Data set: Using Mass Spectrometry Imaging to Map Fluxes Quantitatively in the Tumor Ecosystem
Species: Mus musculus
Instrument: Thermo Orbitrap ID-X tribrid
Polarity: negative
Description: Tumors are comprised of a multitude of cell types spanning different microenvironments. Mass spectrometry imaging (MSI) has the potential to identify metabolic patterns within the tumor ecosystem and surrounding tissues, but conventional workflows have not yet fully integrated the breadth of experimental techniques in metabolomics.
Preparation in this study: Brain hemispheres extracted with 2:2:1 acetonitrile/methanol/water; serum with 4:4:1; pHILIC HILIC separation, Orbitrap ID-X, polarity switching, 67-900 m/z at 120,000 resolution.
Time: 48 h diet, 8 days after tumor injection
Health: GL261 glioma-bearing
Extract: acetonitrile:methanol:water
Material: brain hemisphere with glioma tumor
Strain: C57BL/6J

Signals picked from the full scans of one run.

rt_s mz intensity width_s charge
396 242.080 1.9e3 11 -
396 182.043 1.6e3 9 -
396 86.025 1.6e3 18 -
398 273.038 2.1e4 9 -
398 177.040 1.9e4 9 1
398 196.022 1.6e4 12 -
398 112.986 1.5e4 18 -
398 166.054 1.5e4 16 -
398 174.956 1.4e4 30 -
398 329.061 1.2e4 7 -
398 131.035 1.2e4 12 -
398 154.947 7.0e3 7 -
398 98.025 5.3e3 45 -
398 105.936 3.9e3 29 -
398 80.965 3.4e3 12 -
398 174.021 2.8e3 11 -
398 155.002 2.6e3 60 -
398 174.026 2.4e3 14 -
398 94.983 2.4e3 16 -
398 234.924 2.1e3 38 -
398 94.030 1.8e3 16 -
398 205.960 1.8e3 12 -
400 171.006 1.7e4 7 -
400 175.038 1.5e4 9 -
400 96.969 8.4e3 18 -
400 154.012 8.2e3 12 -
400 273.966 3.9e3 16 -
400 287.050 3.9e3 11 -
400 224.024 3.2e3 11 -
400 129.056 2.0e3 23 -
400 308.072 1.6e3 14 -
402 73.029 1.1e4 7 -
402 118.022 9.4e3 7 -
402 99.009 4.0e3 7 -
402 166.029 3.7e3 11 -
402 254.698 3.6e3 11 -
403 766.112 1.3e4 9 1
403 194.905 1.2e4 7 -
403 116.960 1.8e3 15 -
403 212.963 1.7e3 9 -
